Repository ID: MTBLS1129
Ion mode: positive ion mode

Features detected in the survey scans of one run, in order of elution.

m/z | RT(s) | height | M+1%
177.138 | 157 | 3.1e3 | -
433.731 | 157 | 2.8e3 | -
434.238 | 157 | 2.6e3 | -
492.517 | 157 | 2.4e3 | 66
674.946 | 157 | 2.3e3 | -
605.324 | 157 | 2.2e3 | -
442.589 | 158 | 1.1e4 | 69
527.768 | 158 | 6.7e3 | 41
314.606 | 158 | 6.7e3 | 35
538.757 | 158 | 5.7e3 | 63
323.821 | 158 | 3.6e3 | 43
485.226 | 158 | 3.0e3 | 50
494.952 | 158 | 2.9e3 | -
422.732 | 158 | 2.8e3 | 79
492.769 | 158 | 2.5e3 | -
674.743 | 158 | 2.5e3 | -
357.502 | 158 | 1.2e4 | 53
535.749 | 158 | 9.4e3 | 59
498.780 | 158 | 8.2e3 | -
336.244 | 158 | 7.4e3 | 40
498.529 | 158 | 7.4e3 | 74
664.368 | 158 | 7.0e3 | 104
456.845 | 158 | 6.3e3 | -
224.498 | 158 | 4.4e3 | -
574.495 | 158 | 4.4e3 | -
570.802 | 158 | 4.2e3 | 35
570.553 | 158 | 3.8e3 | 91
574.694 | 158 | 3.5e3 | -
574.293 | 158 | 3.2e3 | -
677.349 | 158 | 3.0e3 | -
279.701 | 158 | 3.0e3 | -
538.285 | 158 | 2.9e3 | -
663.880 | 158 | 2.6e3 | -
450.589 | 158 | 2.4e3 | 91
457.246 | 158 | 2.3e3 | -
496.756 | 158 | 6.2e3 | 59
587.584 | 158 | 6.1e3 | 38
456.646 | 158 | 5.9e3 | -
587.333 | 158 | 5.2e3 | 86
457.049 | 158 | 4.5e3 | -
512.259 | 158 | 4.0e3 | 45
470.069 | 158 | 3.6e3 | -
343.233 | 158 | 3.0e3 | 56
733.842 | 158 | 2.7e3 | 78
518.305 | 158 | 2.4e3 | -
508.268 | 158 | 2.4e3 | 74
470.272 | 159 | 4.7e3 | -
333.700 | 159 | 3.6e3 | 37
370.673 | 159 | 3.6e3 | -
425.485 | 159 | 3.1e3 | 45
666.395 | 159 | 2.9e3 | -
724.365 | 159 | 2.6e3 | 59
236.995 | 159 | 2.3e3 | -
246.170 | 159 | 6.5e3 | -
490.779 | 159 | 4.2e3 | -
190.089 | 159 | 4.1e3 | -
539.487 | 159 | 3.2e3 | -
674.103 | 159 | 2.9e3 | -
425.734 | 159 | 2.8e3 | -
513.744 | 159 | 2.3e3 | -
494.773 | 159 | 8.6e3 | -
327.521 | 159 | 6.2e3 | 49
308.183 | 159 | 5.1e3 | 39
366.901 | 159 | 3.9e3 | 57
582.767 | 159 | 2.8e3 | -
762.383 | 159 | 2.6e3 | 73
673.850 | 159 | 2.2e3 | 108
391.948 | 160 | 8.4e3 | 39
392.197 | 160 | 7.1e3 | -
522.258 | 160 | 4.9e3 | 85
409.180 | 160 | 4.9e3 | -
414.186 | 160 | 2.5e3 | -
593.525 | 160 | 2.2e3 | -
346.198 | 160 | 2.1e3 | -
603.310 | 160 | 6.9e3 | 66
325.207 | 160 | 6.5e3 | 59
487.302 | 160 | 5.2e3 | 54
569.569 | 160 | 3.7e3 | -
316.141 | 160 | 3.0e3 | -
426.748 | 160 | 2.9e3 | -
569.319 | 160 | 2.7e3 | 86
742.129 | 160 | 2.4e3 | 60
624.318 | 160 | 2.3e3 | -
362.241 | 160 | 2.1e3 | -
494.272 | 160 | 7.0e3 | -
494.022 | 160 | 6.7e3 | 60
593.905 | 160 | 5.3e3 | -
658.357 | 160 | 4.3e3 | 106
594.106 | 160 | 4.2e3 | -
359.494 | 160 | 4.1e3 | 57
538.738 | 160 | 3.8e3 | 54
593.705 | 160 | 3.1e3 | -
236.073 | 160 | 2.8e3 | -
594.303 | 160 | 2.8e3 | -
398.731 | 160 | 2.5e3 | 55
479.599 | 160 | 2.5e3 | 100
706.226 | 160 | 2.5e3 | -
648.140 | 161 | 3.2e3 | -
298.039 | 161 | 2.8e3 | -
699.102 | 161 | 2.7e3 | 96
130.017 | 161 | 2.4e3 | -
706.368 | 161 | 2.2e3 | -
699.356 | 161 | 3.6e3 | -
533.290 | 161 | 3.1e3 | -
647.945 | 161 | 3.1e3 | -
690.019 | 161 | 2.8e3 | 133
517.768 | 161 | 2.7e3 | 81
368.697 | 161 | 2.7e3 | -
518.016 | 161 | 2.7e3 | -
706.082 | 161 | 2.4e3 | -
648.342 | 161 | 2.2e3 | -
667.090 | 161 | 2.2e3 | -
695.995 | 161 | 2.2e3 | -
704.338 | 161 | 4.4e3 | 58
540.121 | 161 | 2.7e3 | 60
496.265 | 161 | 2.3e3 | -
496.515 | 161 | 2.2e3 | -
215.125 | 161 | 9.5e3 | -
543.615 | 161 | 9.0e3 | 81
272.183 | 161 | 8.4e3 | -
683.018 | 161 | 6.0e3 | 109
605.309 | 161 | 4.4e3 | 71
433.193 | 161 | 4.0e3 | -
642.317 | 161 | 3.9e3 | 89
589.272 | 161 | 2.9e3 | 58
445.908 | 161 | 2.9e3 | 86
453.250 | 161 | 2.6e3 | 65
328.156 | 162 | 8.2e3 | 32
387.159 | 162 | 5.8e3 | -
575.300 | 162 | 3.9e3 | 80
554.037 | 162 | 3.3e3 | -
553.785 | 162 | 2.7e3 | 69
219.108 | 162 | 2.5e3 | -
777.631 | 162 | 1.1e4 | 146
759.373 | 162 | 1.1e4 | -
948.959 | 162 | 7.1e3 | -
759.574 | 162 | 6.7e3 | -
349.535 | 162 | 5.2e3 | 60
541.282 | 162 | 4.5e3 | 59
437.244 | 162 | 3.9e3 | -
555.292 | 162 | 3.8e3 | 64
330.205 | 162 | 3.7e3 | -
506.623 | 162 | 3.4e3 | 80
957.699 | 162 | 3.2e3 | 82
413.238 | 162 | 3.2e3 | 56
407.187 | 162 | 3.0e3 | -
627.295 | 162 | 2.8e3 | -
443.244 | 162 | 2.6e3 | 50
345.185 | 162 | 2.3e3 | -
787.122 | 162 | 2.3e3 | 109
948.211 | 163 | 1.1e4 | 98
147.091 | 163 | 1.0e4 | 12
758.573 | 163 | 8.0e3 | -
947.958 | 163 | 5.2e3 | -
766.556 | 163 | 4.3e3 | -
766.758 | 163 | 4.0e3 | -
766.358 | 163 | 3.5e3 | -
957.947 | 163 | 3.0e3 | 67
393.758 | 163 | 2.8e3 | -
433.574 | 163 | 2.6e3 | 86
787.366 | 163 | 2.5e3 | 57
550.978 | 163 | 2.4e3 | -
236.992 | 163 | 2.2e3 | -
749.372 | 163 | 6.7e3 | 54
583.700 | 163 | 5.3e3 | -
402.746 | 163 | 4.6e3 | -
749.122 | 163 | 4.0e3 | 117
640.327 | 163 | 3.9e3 | 67
583.897 | 163 | 3.6e3 | -
486.418 | 163 | 3.2e3 | 111
517.302 | 163 | 3.2e3 | -
691.808 | 163 | 2.7e3 | 45
377.179 | 163 | 2.7e3 | 60
587.318 | 163 | 2.4e3 | 66
551.630 | 164 | 9.3e3 | 90
546.791 | 164 | 7.0e3 | 35
723.864 | 164 | 6.5e3 | -
486.583 | 164 | 4.8e3 | -
413.974 | 164 | 4.0e3 | 37
583.499 | 164 | 3.4e3 | -
584.101 | 164 | 3.0e3 | -
579.089 | 164 | 2.6e3 | -
535.086 | 164 | 2.6e3 | -
668.604 | 164 | 2.5e3 | -
271.913 | 164 | 2.5e3 | -
457.262 | 164 | 2.3e3 | -
729.376 | 164 | 2.3e3 | 60
998.825 | 164 | 2.1e3 | -
516.307 | 164 | 1.2e4 | 53
723.858 | 164 | 6.8e3 | 65
579.296 | 164 | 6.7e3 | -
320.722 | 164 | 4.7e3 | 38
579.487 | 164 | 4.2e3 | -
723.605 | 164 | 4.1e3 | 135
578.800 | 164 | 4.0e3 | -
535.283 | 164 | 3.6e3 | 46
457.786 | 164 | 3.6e3 | -
414.226 | 164 | 3.4e3 | -
395.712 | 164 | 3.2e3 | 58
534.886 | 164 | 3.2e3 | -
564.284 | 164 | 2.3e3 | 73
668.350 | 164 | 2.2e3 | 111
496.754 | 164 | 2.2e3 | -
737.391 | 164 | 1.2e4 | 76
504.581 | 164 | 6.1e3 | 82
505.932 | 164 | 4.6e3 | 119
553.295 | 164 | 3.5e3 | -
622.800 | 164 | 3.0e3 | 77
534.686 | 164 | 2.6e3 | -
403.209 | 164 | 2.4e3 | -
378.690 | 164 | 2.4e3 | -
378.938 | 164 | 2.3e3 | -
756.367 | 164 | 2.2e3 | -
798.364 | 164 | 2.1e3 | -
557.293 | 165 | 4.1e3 | -
530.307 | 165 | 3.2e3 | 56
478.986 | 165 | 3.1e3 | -
769.701 | 165 | 2.8e3 | 126
218.974 | 165 | 2.7e3 | -
497.254 | 165 | 2.4e3 | -
353.873 | 165 | 2.3e3 | -
497.003 | 165 | 2.2e3 | -
124.041 | 165 | 2.1e3 | -
478.237 | 165 | 1.2e4 | 59
478.487 | 165 | 1.2e4 | -
833.941 | 165 | 6.9e3 | 90
568.947 | 165 | 6.6e3 | 82
637.312 | 165 | 6.3e3 | 96
426.962 | 165 | 5.1e3 | 43
618.557 | 165 | 4.8e3 | 44
427.214 | 165 | 4.3e3 | -
618.307 | 165 | 3.7e3 | 114
236.073 | 165 | 2.6e3 | -
852.913 | 165 | 2.4e3 | 82
538.782 | 165 | 9.5e3 | -
415.254 | 165 | 8.1e3 | -
538.529 | 165 | 7.6e3 | 74
400.583 | 165 | 5.5e3 | 63
431.229 | 165 | 3.2e3 | -
453.205 | 165 | 2.8e3 | -
431.031 | 165 | 2.7e3 | -
522.778 | 165 | 2.7e3 | -
688.356 | 165 | 2.5e3 | -
717.702 | 165 | 2.2e3 | 123
946.361 | 165 | 2.1e3 | -
282.907 | 166 | 3.0e3 | -
591.299 | 166 | 2.4e3 | 70
400.771 | 166 | 2.2e3 | -
263.138 | 166 | 2.2e3 | -
599.389 | 166 | 1.3e4 | 32
343.538 | 166 | 8.2e3 | 57
300.198 | 166 | 4.9e3 | 35
566.830 | 166 | 3.2e3 | 69
360.236 | 166 | 2.3e3 | -
525.865 | 166 | 6.8e3 | -
526.065 | 166 | 5.6e3 | -
525.665 | 166 | 4.7e3 | -
657.079 | 166 | 4.7e3 | 49
526.271 | 166 | 3.7e3 | -
514.802 | 166 | 3.7e3 | 76
656.828 | 166 | 3.3e3 | 118
596.648 | 166 | 2.8e3 | 102
413.683 | 167 | 3.3e3 | -
507.936 | 167 | 2.8e3 | 91
788.417 | 167 | 2.6e3 | -
492.451 | 167 | 2.2e3 | -
381.204 | 167 | 2.1e3 | -
397.226 | 167 | 9.2e3 | 48
502.265 | 167 | 7.3e3 | 80
544.624 | 167 | 4.3e3 | 83
492.650 | 167 | 2.8e3 | -
698.847 | 167 | 2.8e3 | -
492.849 | 167 | 2.5e3 | -
456.484 | 167 | 2.3e3 | -
248.223 | 167 | 6.6e3 | -
694.359 | 167 | 2.3e3 | -
449.644 | 167 | 2.1e3 | -
420.762 | 167 | 6.6e3 | 46
455.574 | 167 | 6.2e3 | 89
682.852 | 167 | 3.0e3 | 40
495.764 | 167 | 2.7e3 | 75
521.570 | 167 | 2.5e3 | 108
562.055 | 167 | 2.5e3 | -
771.355 | 167 | 2.4e3 | 60
236.999 | 167 | 2.3e3 | -
446.259 | 167 | 2.1e3 | -
517.267 | 168 | 7.4e3 | 55
542.287 | 168 | 4.5e3 | 52
536.244 | 168 | 4.3e3 | 53
615.305 | 168 | 4.2e3 | 82
682.859 | 168 | 3.6e3 | 80
561.799 | 168 | 2.5e3 | 79
449.843 | 168 | 2.5e3 | -
466.741 | 168 | 2.5e3 | -
756.726 | 168 | 2.5e3 | 101
509.763 | 168 | 2.2e3 | -
357.830 | 168 | 2.2e3 | -
528.253 | 168 | 2.1e3 | -
589.783 | 168 | 3.3e3 | 84
670.332 | 168 | 3.1e3 | -
713.842 | 168 | 3.1e3 | 74
476.226 | 168 | 2.8e3 | 73
387.873 | 168 | 2.7e3 | 64
457.201 | 168 | 2.6e3 | -
447.599 | 168 | 9.9e3 | 66
250.605 | 168 | 9.4e3 | 24
609.296 | 168 | 6.3e3 | 35
670.894 | 168 | 5.0e3 | 77
305.152 | 168 | 4.2e3 | 41
700.369 | 168 | 3.9e3 | 90
590.034 | 168 | 3.8e3 | -
484.238 | 168 | 3.7e3 | -
525.779 | 168 | 3.6e3 | -
472.774 | 168 | 3.2e3 | 54
282.903 | 168 | 2.9e3 | -
500.204 | 169 | 3.9e3 | -
525.527 | 169 | 3.2e3 | 74
256.951 | 169 | 2.2e3 | -
743.394 | 169 | 2.7e3 | -
593.293 | 169 | 2.2e3 | -
529.798 | 169 | 2.1e3 | -
695.038 | 169 | 3.6e3 | 114
521.782 | 170 | 3.2e3 | 49
236.070 | 170 | 2.3e3 | -
258.133 | 170 | 2.2e3 | -
686.010 | 170 | 5.8e3 | 143
513.301 | 170 | 3.8e3 | -
446.729 | 170 | 3.4e3 | 43
176.553 | 170 | 3.1e3 | -
271.920 | 170 | 2.5e3 | -
301.076 | 170 | 2.3e3 | -
481.261 | 170 | 1.3e4 | 21
631.344 | 170 | 4.4e3 | 76
459.280 | 170 | 3.0e3 | -
576.623 | 170 | 2.8e3 | -
493.285 | 170 | 2.5e3 | -
585.810 | 171 | 1.3e4 | 66
619.309 | 171 | 3.0e3 | -
220.023 | 171 | 3.0e3 | -
429.274 | 171 | 2.9e3 | -
528.268 | 171 | 2.6e3 | -
177.952 | 171 | 2.6e3 | -
256.954 | 171 | 2.4e3 | -
403.526 | 171 | 2.2e3 | -
612.333 | 171 | 4.1e3 | 101
513.611 | 171 | 6.9e3 | 79
257.161 | 171 | 6.6e3 | -
376.561 | 171 | 4.3e3 | 69
645.314 | 171 | 3.6e3 | 51
564.336 | 171 | 3.3e3 | 70
575.334 | 171 | 2.8e3 | 58
518.304 | 171 | 2.8e3 | -
568.800 | 171 | 2.4e3 | -
590.299 | 172 | 3.4e3 | -
454.249 | 172 | 2.9e3 | 63
423.223 | 172 | 2.8e3 | -
379.537 | 172 | 2.3e3 | 73
623.817 | 172 | 8.3e3 | 71
493.913 | 172 | 6.2e3 | 80
538.530 | 172 | 4.9e3 | -
485.800 | 172 | 3.3e3 | 61
749.005 | 172 | 2.5e3 | 66
578.250 | 172 | 5.2e3 | 78
538.281 | 172 | 5.0e3 | 58
594.614 | 172 | 5.0e3 | 97
847.897 | 172 | 4.5e3 | 89
434.194 | 172 | 4.1e3 | 39
510.940 | 172 | 4.1e3 | 80
433.940 | 172 | 3.9e3 | 57
579.591 | 172 | 2.6e3 | 101
740.371 | 172 | 2.4e3 | -
452.251 | 172 | 6.6e3 | 50
436.664 | 172 | 5.8e3 | 33
554.263 | 172 | 2.5e3 | 85
749.169 | 172 | 2.3e3 | 70
469.751 | 172 | 2.3e3 | -
469.501 | 172 | 2.2e3 | 51
393.452 | 173 | 1.3e4 | -
523.932 | 173 | 9.6e3 | 92
623.063 | 173 | 7.4e3 | 45
622.814 | 173 | 7.0e3 | 87
501.604 | 173 | 4.7e3 | 81
546.284 | 173 | 3.0e3 | -
516.307 | 173 | 3.0e3 | -
634.811 | 173 | 2.6e3 | 78
540.283 | 173 | 2.4e3 | -
643.562 | 173 | 2.4e3 | 79
785.394 | 173 | 2.3e3 | 68
830.076 | 173 | 2.2e3 | 131
720.373 | 173 | 2.2e3 | 51
499.596 | 173 | 1.3e4 | 76
748.890 | 173 | 6.8e3 | 100
512.245 | 173 | 4.5e3 | 73
360.187 | 173 | 3.6e3 | 53
435.760 | 173 | 2.6e3 | 50
580.828 | 173 | 2.2e3 | -
452.277 | 173 | 4.6e3 | -
407.741 | 173 | 3.3e3 | 54
634.820 | 173 | 2.6e3 | 80
508.308 | 173 | 2.2e3 | -
